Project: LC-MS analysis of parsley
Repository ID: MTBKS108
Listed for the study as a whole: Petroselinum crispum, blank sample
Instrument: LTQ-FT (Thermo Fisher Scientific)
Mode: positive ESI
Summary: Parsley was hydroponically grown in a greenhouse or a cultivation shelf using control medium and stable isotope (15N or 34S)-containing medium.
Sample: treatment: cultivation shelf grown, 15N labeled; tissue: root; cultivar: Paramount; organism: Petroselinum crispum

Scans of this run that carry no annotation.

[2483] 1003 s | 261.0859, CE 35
130.960 <1.00>

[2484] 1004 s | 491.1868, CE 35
473.733 <0.06>
472.953 <0.13>
471.003 <0.10>
450.084 <0.04>
447.103 <0.19>
444.723 <0.06>
431.042 <0.03>
429.180 <0.06>
427.360 <0.04>
424.394 <0.11>
401.166 <0.12>
379.290 <0.12>
373.124 <0.06>
361.048 <1.00>
357.151 <0.16>
316.956 <0.08>
291.192 <0.07>
248.864 <0.04>
149.028 <0.45>

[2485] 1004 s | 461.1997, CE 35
443.308 <0.23>
419.387 <0.08>
414.977 <0.11>
401.209 <0.17>
388.278 <0.22>
371.429 <0.07>
370.680 <0.11>
364.795 <0.19>
363.249 <0.08>
341.393 <0.08>
331.059 <0.77>
325.032 <0.29>
319.132 <0.10>
300.780 <0.08>
298.954 <1.00>
288.954 <0.28>
281.147 <0.15>
269.022 <0.39>
246.919 <0.07>
210.865 <0.08>
163.032 <0.07>
145.001 <0.12>

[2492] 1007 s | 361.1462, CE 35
343.900 <0.07>
342.856 <0.82>
341.734 <0.04>
325.943 <0.12>
324.873 <1.00>
323.958 <0.11>
315.078 <0.04>
306.757 <0.09>
289.069 <0.14>
276.804 <0.04>
259.001 <0.04>
199.131 <0.04>
181.151 <0.04>
162.939 <0.06>
145.060 <0.04>
127.024 <0.05>

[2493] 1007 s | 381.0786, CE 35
363.093 <1.00>
362.039 <0.04>
345.070 <0.09>
337.029 <0.18>
336.108 <0.18>
319.055 <0.10>
275.084 <0.10>
247.081 <0.03>
219.133 <0.07>
200.985 <0.09>

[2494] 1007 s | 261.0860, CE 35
130.927 <1.00>

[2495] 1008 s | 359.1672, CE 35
341.967 <0.06>
340.785 <0.79>
340.009 <0.12>
314.824 <0.05>
313.072 <0.32>
298.868 <0.04>
296.303 <0.09>
294.794 <1.00>
287.018 <0.03>
276.987 <0.03>
178.817 <0.05>
114.965 <0.04>

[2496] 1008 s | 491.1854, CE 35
472.973 <0.35>
447.168 <0.03>
428.876 <0.05>
426.327 <0.12>
409.200 <0.04>
400.791 <0.12>
395.290 <0.06>
393.164 <0.09>
379.288 <0.10>
362.035 <0.06>
361.103 <1.00>
357.319 <0.03>
343.139 <0.06>
308.807 <0.06>
249.134 <0.04>
149.144 <0.32>

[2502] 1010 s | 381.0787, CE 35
363.076 <1.00>
344.937 <0.12>
337.033 <0.17>
336.037 <0.23>
319.044 <0.11>
274.947 <0.12>
247.093 <0.05>
219.078 <0.15>
200.934 <0.16>

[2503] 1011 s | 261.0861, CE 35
130.967 <1.00>

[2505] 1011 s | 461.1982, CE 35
443.793 <0.10>
443.060 <1.00>
440.090 <0.12>
425.025 <0.22>
414.424 <0.26>
413.112 <0.19>
406.954 <0.12>
376.913 <0.12>
371.078 <0.13>
369.948 <0.11>
363.150 <0.22>
355.377 <0.15>
331.110 <0.63>
325.006 <0.64>
298.903 <0.84>
289.045 <0.33>
281.024 <0.43>
269.071 <0.24>
259.139 <0.12>
251.876 <0.22>
206.956 <0.11>
144.931 <0.13>

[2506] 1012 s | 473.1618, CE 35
456.264 <0.12>
455.219 <1.00>
426.919 <0.61>
411.422 <0.11>
389.049 <0.11>
383.191 <0.28>
375.135 <0.82>
360.883 <0.20>
355.248 <0.24>
343.147 <0.51>
339.263 <0.89>
337.338 <0.60>
327.387 <0.22>
324.964 <0.86>
321.206 <0.76>
311.264 <0.44>
292.879 <0.33>
283.072 <0.18>
280.847 <0.26>
259.260 <0.22>
163.192 <0.23>
162.127 <0.21>

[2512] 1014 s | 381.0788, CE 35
362.987 <1.00>
345.068 <0.12>
337.008 <0.20>
336.144 <0.13>
335.361 <0.05>
320.954 <0.03>
319.080 <0.10>
291.010 <0.04>
275.041 <0.06>
218.956 <0.17>
207.253 <0.03>
200.991 <0.13>

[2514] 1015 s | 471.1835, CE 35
453.254 <0.11>
434.957 <0.04>
425.040 <0.12>
407.104 <0.11>
387.312 <0.03>
386.014 <0.03>
380.850 <0.06>
374.910 <0.07>
372.972 <0.03>
366.933 <0.06>
360.997 <0.07>
358.870 <0.04>
346.335 <0.03>
341.176 <1.00>
338.978 <0.30>
336.910 <0.15>
294.975 <0.27>
263.104 <0.21>
260.796 <0.05>

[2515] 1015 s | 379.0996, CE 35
361.069 <0.62>
349.156 <0.03>
343.306 <0.06>
335.066 <0.05>
333.368 <0.07>
316.975 <0.15>
314.660 <0.05>
307.060 <0.32>
305.339 <0.03>
297.906 <0.10>
289.025 <1.00>
277.176 <0.05>
272.976 <0.06>
265.218 <0.03>
249.010 <0.13>
247.106 <0.08>
181.095 <0.15>

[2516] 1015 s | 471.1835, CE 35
454.900 <1.00>
436.952 <0.27>
429.323 <0.10>
427.319 <0.42>
418.653 <0.13>
413.254 <0.10>
401.316 <0.40>
397.373 <0.32>
383.053 <0.13>
374.946 <0.09>
369.068 <0.17>
343.092 <0.64>
339.153 <0.34>
337.290 <0.18>
325.076 <0.27>
292.678 <0.24>
218.911 <0.06>
163.995 <0.24>
150.888 <0.06>

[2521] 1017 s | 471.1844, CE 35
453.038 <0.75>
435.074 <0.22>
430.062 <0.06>
428.005 <0.07>
425.172 <0.15>
410.855 <0.23>
410.188 <0.11>
382.960 <0.23>
381.191 <0.07>
379.440 <0.11>
373.031 <0.23>
359.385 <0.07>
341.209 <1.00>
336.844 <0.15>
320.360 <0.08>
309.155 <0.06>
295.024 <0.20>
275.311 <0.11>
262.883 <0.20>
247.251 <0.11>
193.048 <0.09>
173.168 <0.06>

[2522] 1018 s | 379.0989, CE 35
361.193 <0.60>
351.029 <0.06>
349.046 <0.04>
343.121 <0.05>
333.096 <0.03>
321.256 <0.03>
319.252 <0.03>
317.056 <0.24>
307.026 <0.28>
289.012 <1.00>
282.756 <0.04>
275.115 <0.04>
273.155 <0.20>
249.078 <0.11>
247.016 <0.11>
181.141 <0.14>

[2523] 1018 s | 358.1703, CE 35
339.389 <0.14>
316.966 <0.04>
314.147 <0.04>
312.346 <0.04>
295.035 <1.00>
294.256 <0.12>
258.726 <0.26>
225.883 <0.04>
208.914 <0.10>
178.928 <0.05>

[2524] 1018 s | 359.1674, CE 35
342.018 <0.05>
341.174 <0.34>
340.374 <0.61>
314.954 <0.04>
314.281 <0.05>
313.131 <0.28>
297.044 <0.04>
296.137 <0.20>
295.112 <1.00>
287.097 <0.05>
277.060 <0.05>
271.173 <0.04>
259.918 <0.04>
258.725 <0.43>
254.988 <0.04>
227.109 <0.05>
208.843 <0.17>
162.869 <0.04>
151.117 <0.07>
131.078 <0.04>
115.063 <0.11>

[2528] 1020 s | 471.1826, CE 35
462.298 <0.05>
453.114 <0.23>
443.023 <0.06>
435.141 <0.08>
427.160 <0.10>
424.821 <0.17>
414.345 <0.06>
410.989 <0.05>
408.927 <0.08>
381.096 <0.07>
368.179 <0.04>
341.095 <1.00>
339.164 <0.21>
337.227 <0.05>
313.954 <0.07>
310.808 <0.07>
293.340 <0.05>
289.239 <0.11>
262.905 <0.04>
235.223 <0.10>
205.028 <0.04>
148.972 <0.04>

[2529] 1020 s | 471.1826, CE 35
455.217 <1.00>
445.324 <0.09>
427.220 <0.54>
411.202 <0.16>
410.125 <0.10>
409.290 <0.05>
401.149 <0.16>
396.258 <0.13>
386.914 <0.25>
381.280 <0.13>
374.878 <0.28>
370.298 <0.09>
369.293 <0.37>
366.107 <0.23>
357.120 <0.05>
344.107 <0.26>
343.330 <0.16>
341.163 <0.19>
339.285 <0.62>
324.982 <0.09>
310.845 <0.24>
238.998 <0.10>

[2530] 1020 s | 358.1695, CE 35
340.708 <1.00>
339.685 <0.15>
329.928 <0.03>
327.879 <0.04>
317.121 <0.04>
295.092 <0.98>
258.915 <0.47>
258.152 <0.20>
209.248 <0.04>
149.988 <0.05>
114.884 <0.07>

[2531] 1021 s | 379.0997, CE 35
361.111 <0.90>
359.352 <0.04>
351.208 <0.06>
349.046 <0.12>
342.759 <0.11>
334.978 <0.04>
333.405 <0.10>
318.904 <0.09>
317.081 <0.27>
315.280 <0.08>
307.018 <0.39>
301.119 <0.04>
299.102 <0.05>
289.101 <1.00>
274.930 <0.03>
273.054 <0.17>
265.112 <0.04>
249.046 <0.08>
247.126 <0.13>
245.046 <0.08>
217.133 <0.05>
180.921 <0.16>

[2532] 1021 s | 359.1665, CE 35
341.881 <0.10>
340.948 <0.50>
340.274 <0.41>
330.350 <0.04>
314.760 <0.04>
312.991 <0.17>
296.078 <0.12>
294.911 <1.00>
293.750 <0.06>
287.058 <0.04>
258.856 <0.33>
258.144 <0.08>
242.752 <0.04>
241.130 <0.05>
208.954 <0.08>
178.851 <0.05>
162.969 <0.03>
151.082 <0.04>
114.898 <0.09>

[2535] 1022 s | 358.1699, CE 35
339.877 <0.06>
339.240 <0.10>
316.813 <0.04>
313.328 <0.03>
312.289 <0.09>
296.283 <0.04>
295.077 <1.00>
294.283 <0.14>
114.879 <0.04>

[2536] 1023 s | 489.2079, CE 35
471.112 <0.17>
470.463 <0.11>
448.183 <0.05>
443.311 <0.13>
429.459 <0.05>
427.229 <0.06>
425.255 <0.05>
400.964 <0.06>
391.058 <0.06>
373.105 <0.11>
368.051 <0.04>
359.063 <1.00>
315.306 <0.09>
312.885 <0.06>
309.140 <0.09>
279.223 <0.05>
248.853 <0.11>
240.884 <0.04>
231.943 <0.04>
231.158 <0.06>
149.006 <0.09>
144.912 <0.04>

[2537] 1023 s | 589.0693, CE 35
570.985 <0.12>
459.144 <0.05>
457.202 <0.03>
456.482 <0.04>
427.146 <1.00>
409.043 <0.75>
397.128 <0.32>
396.057 <0.03>
395.251 <0.05>
391.066 <0.16>
373.197 <0.03>
367.078 <0.30>
336.973 <0.09>
319.196 <0.10>
306.973 <0.16>
277.010 <0.10>

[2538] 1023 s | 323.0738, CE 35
305.081 <0.82>
286.987 <0.13>
279.056 <0.11>
277.065 <0.24>
260.896 <0.48>
232.993 <0.18>
130.983 <1.00>

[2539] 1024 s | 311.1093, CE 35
292.975 <0.41>
275.159 <0.03>
270.137 <0.03>
265.153 <0.03>
235.070 <0.11>
181.056 <1.00>
163.050 <0.32>
131.042 <0.31>
119.057 <0.04>

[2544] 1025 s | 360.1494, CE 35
342.975 <0.67>
342.298 <0.08>
325.000 <1.00>
324.314 <0.18>
316.054 <0.06>
314.293 <0.07>
313.667 <0.06>
306.743 <0.14>
296.075 <0.08>
295.098 <0.07>
288.974 <0.14>
259.106 <0.06>
198.014 <0.06>
179.983 <0.11>
162.940 <0.07>
145.104 <0.04>
127.012 <0.05>

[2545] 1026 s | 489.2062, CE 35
471.144 <0.20>
445.290 <0.03>
443.042 <0.07>
441.467 <0.03>
429.003 <0.13>
424.666 <0.55>
409.183 <0.04>
399.130 <0.11>
389.154 <0.05>
373.119 <0.04>
359.170 <1.00>
357.361 <0.11>
352.917 <0.03>
339.031 <0.12>
327.279 <0.08>
318.238 <0.11>
315.083 <0.05>
296.820 <0.08>
249.264 <0.21>
230.897 <0.05>
149.003 <0.26>

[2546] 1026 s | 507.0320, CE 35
377.025 <1.00>

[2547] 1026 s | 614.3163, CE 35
596.103 <0.37>
584.111 <0.76>
569.635 <0.91>
549.646 <0.31>
497.426 <0.76>
493.733 <0.22>
485.028 <0.31>
484.065 <0.91>
483.070 <1.00>
482.162 <0.91>
409.495 <0.32>
378.082 <0.29>
346.019 <0.58>

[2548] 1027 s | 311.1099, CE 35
292.929 <0.42>
235.174 <0.14>
181.051 <1.00>
162.980 <0.27>
131.081 <0.35>
119.040 <0.05>
117.092 <0.03>

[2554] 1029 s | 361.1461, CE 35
343.805 <0.05>
342.873 <0.94>
342.087 <0.07>
325.907 <0.14>
324.913 <1.00>
324.118 <0.17>
315.079 <0.61>
306.882 <0.17>
288.941 <0.20>
280.202 <0.06>
271.200 <0.06>
258.925 <0.04>
199.012 <0.07>
181.162 <0.07>
163.094 <0.04>
144.995 <0.05>
127.019 <0.05>

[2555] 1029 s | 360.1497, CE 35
342.959 <0.90>
342.317 <0.24>
341.299 <0.22>
325.000 <1.00>
324.385 <0.43>
315.975 <0.09>
314.036 <0.16>
306.884 <0.18>
296.093 <0.10>
295.222 <0.18>
288.983 <0.17>
277.032 <0.04>
270.946 <0.03>
260.026 <0.04>
259.233 <0.05>
198.036 <0.06>
180.009 <0.09>
162.881 <0.07>
144.961 <0.06>

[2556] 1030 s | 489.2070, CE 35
471.235 <0.15>
470.563 <0.22>
443.302 <0.05>
442.488 <0.06>
435.318 <0.06>
429.134 <0.07>
424.882 <0.06>
423.935 <0.09>
422.156 <0.04>
408.008 <0.14>
406.788 <0.05>
401.388 <0.08>
388.897 <0.06>
360.433 <0.04>
358.947 <1.00>
335.166 <0.08>
314.107 <0.07>
277.207 <0.04>
249.968 <0.10>
231.823 <0.08>
231.090 <0.11>
149.063 <0.47>

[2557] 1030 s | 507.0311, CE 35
377.075 <1.00>

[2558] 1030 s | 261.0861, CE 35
244.048 <0.04>
220.992 <0.04>
132.023 <1.00>
130.994 <0.96>

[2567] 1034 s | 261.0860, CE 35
130.934 <1.00>

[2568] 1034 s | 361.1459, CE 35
343.891 <0.06>
342.784 <0.95>
325.957 <0.12>
324.894 <1.00>
324.121 <0.21>
317.073 <0.06>
315.080 <0.74>
307.024 <0.16>
301.115 <0.04>
289.062 <0.25>
280.126 <0.06>
276.748 <0.06>
258.880 <0.04>
199.120 <0.05>
181.094 <0.07>
162.941 <0.05>
144.943 <0.05>
126.992 <0.04>

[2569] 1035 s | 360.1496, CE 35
342.837 <0.79>
341.746 <0.20>
340.817 <0.04>
324.981 <1.00>
324.269 <0.30>
315.810 <0.08>
314.171 <0.15>
306.917 <0.14>
297.072 <0.04>
295.993 <0.13>
295.147 <0.14>
294.273 <0.06>
288.974 <0.21>
258.738 <0.05>
208.823 <0.03>
198.099 <0.06>
180.034 <0.04>
162.987 <0.06>
144.891 <0.06>
127.028 <0.03>

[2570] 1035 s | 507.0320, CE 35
377.108 <1.00>
359.044 <0.05>

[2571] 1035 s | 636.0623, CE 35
618.022 <0.06>
617.207 <0.10>
599.909 <0.05>
539.384 <0.11>
505.669 <1.00>
436.268 <0.07>
332.064 <0.72>

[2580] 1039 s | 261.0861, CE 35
131.089 <1.00>

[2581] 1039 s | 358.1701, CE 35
344.079 <0.04>
342.983 <0.84>
342.204 <0.19>
325.820 <0.11>
324.858 <1.00>
323.955 <0.13>
315.111 <0.72>
306.967 <0.10>
306.292 <0.03>
301.147 <0.04>
295.962 <0.04>
289.084 <0.16>
280.130 <0.11>
271.275 <0.07>
258.921 <0.05>
199.116 <0.05>
181.015 <0.07>
163.066 <0.06>
144.959 <0.05>
127.021 <0.05>

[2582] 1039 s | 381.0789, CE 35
363.168 <1.00>
362.443 <0.30>
345.019 <0.11>
337.097 <0.16>
336.238 <0.05>
335.186 <0.07>
334.131 <0.04>
321.092 <0.03>
319.050 <0.15>
317.149 <0.05>
309.230 <0.07>
290.091 <0.04>
275.101 <0.07>
250.993 <0.06>
247.137 <0.07>
225.126 <0.04>
219.052 <0.45>
213.222 <0.04>
207.093 <0.14>
201.039 <0.41>
188.852 <0.03>
182.083 <0.05>

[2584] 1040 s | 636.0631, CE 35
591.209 <0.09>
561.899 <0.09>
505.993 <0.77>
505.326 <0.15>
501.235 <0.05>
473.859 <0.07>
472.512 <0.15>
461.783 <0.34>
455.201 <0.07>
332.087 <1.00>
331.174 <0.07>

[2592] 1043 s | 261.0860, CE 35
130.982 <1.00>

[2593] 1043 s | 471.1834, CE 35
453.061 <0.60>
440.915 <0.08>
435.523 <0.13>
426.994 <0.08>
425.791 <0.11>
424.940 <0.15>
405.928 <0.18>
364.206 <0.04>
341.215 <0.57>
338.881 <1.00>
325.160 <0.07>
323.074 <0.05>
295.028 <0.25>
293.076 <0.10>
290.893 <0.06>
277.310 <0.13>
273.264 <0.08>
263.032 <0.76>
261.903 <0.12>
227.216 <0.07>
149.173 <0.05>

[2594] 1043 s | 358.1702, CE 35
341.019 <0.24>
340.364 <0.38>
339.377 <0.04>
294.892 <1.00>
258.901 <0.29>
258.005 <0.10>
226.062 <0.03>
208.982 <0.13>
150.019 <0.04>
114.946 <0.07>

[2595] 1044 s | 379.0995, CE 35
361.167 <1.00>
360.147 <0.35>
350.977 <0.05>
343.302 <0.08>
333.022 <0.13>
319.037 <0.19>
316.937 <0.38>
314.975 <0.18>
314.193 <0.08>
306.912 <0.11>
289.025 <0.48>
282.270 <0.06>
275.974 <0.07>
273.039 <0.27>
272.106 <0.08>
271.174 <0.10>
258.148 <0.07>
248.778 <0.16>
247.016 <0.22>
189.068 <0.05>
187.061 <0.05>
181.037 <0.39>

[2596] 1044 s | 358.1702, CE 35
341.946 <0.06>
340.772 <0.57>
340.151 <0.07>
314.993 <0.06>
313.025 <0.12>
295.981 <0.10>
294.892 <1.00>
258.854 <0.34>
257.750 <0.05>
208.779 <0.11>
162.932 <0.03>
150.994 <0.03>
114.918 <0.06>

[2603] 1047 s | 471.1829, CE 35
453.433 <0.24>
452.431 <0.36>
435.135 <0.17>
425.203 <0.11>
424.175 <0.09>
408.151 <0.05>
405.712 <0.05>
399.241 <0.07>
380.995 <0.10>
378.942 <0.08>
361.057 <0.20>
341.242 <1.00>
338.737 <0.78>
309.255 <0.07>
297.150 <0.06>
294.939 <0.49>
276.250 <0.08>
262.827 <0.86>
260.806 <0.04>
259.141 <0.08>
226.964 <0.08>
163.043 <0.06>

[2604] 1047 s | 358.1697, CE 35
340.748 <0.51>
339.687 <0.06>
296.102 <0.04>
294.913 <1.00>
292.781 <0.04>
258.832 <0.23>
258.178 <0.12>
209.056 <0.10>
114.965 <0.07>

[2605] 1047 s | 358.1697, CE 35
340.778 <0.70>
339.690 <0.06>
313.204 <0.06>
296.049 <0.10>
295.021 <1.00>
294.265 <0.17>
258.771 <0.34>
240.965 <0.03>
208.820 <0.14>
115.006 <0.07>

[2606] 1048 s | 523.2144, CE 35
505.246 <0.03>
393.038 <0.11>
315.141 <0.05>
182.998 <1.00>
165.083 <0.12>

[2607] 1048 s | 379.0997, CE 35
362.365 <0.07>
361.054 <1.00>
360.226 <0.44>
350.683 <0.12>
349.292 <0.05>
343.072 <0.09>
339.397 <0.06>
334.799 <0.06>
333.963 <0.04>
333.281 <0.12>
319.065 <0.13>
317.107 <0.30>
306.886 <0.14>
289.106 <0.49>
272.977 <0.24>
270.167 <0.08>
249.082 <0.06>
247.092 <0.29>
245.086 <0.07>
217.123 <0.07>
181.039 <0.16>
149.073 <0.04>

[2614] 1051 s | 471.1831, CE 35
452.931 <0.23>
434.954 <0.15>
427.267 <0.18>
417.204 <0.07>
409.218 <0.09>
381.245 <0.11>
367.015 <0.14>
341.035 <1.00>
339.033 <0.98>
338.295 <0.14>
336.663 <0.07>
311.166 <0.07>
295.121 <0.25>
292.941 <0.13>
262.963 <0.20>
262.318 <0.23>
258.889 <0.13>
245.202 <0.18>
240.991 <0.25>
223.143 <0.07>
191.193 <0.13>
183.098 <0.07>

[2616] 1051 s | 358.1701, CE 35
339.182 <0.05>
295.014 <1.00>
294.362 <0.19>
293.162 <0.03>
258.867 <0.25>
257.989 <0.05>
208.921 <0.10>
178.861 <0.05>
114.976 <0.08>

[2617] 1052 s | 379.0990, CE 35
361.134 <1.00>
360.186 <0.08>
341.330 <0.09>
334.331 <0.04>
333.279 <0.08>
331.139 <0.05>
318.987 <0.03>
317.115 <0.17>
306.929 <0.21>
289.063 <0.22>
275.269 <0.03>
272.981 <0.17>
272.160 <0.06>
249.025 <0.06>
246.992 <0.38>
244.957 <0.08>
187.050 <0.05>
181.058 <0.15>

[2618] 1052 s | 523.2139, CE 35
395.057 <0.22>
184.167 <0.05>
183.023 <1.00>
164.974 <0.11>
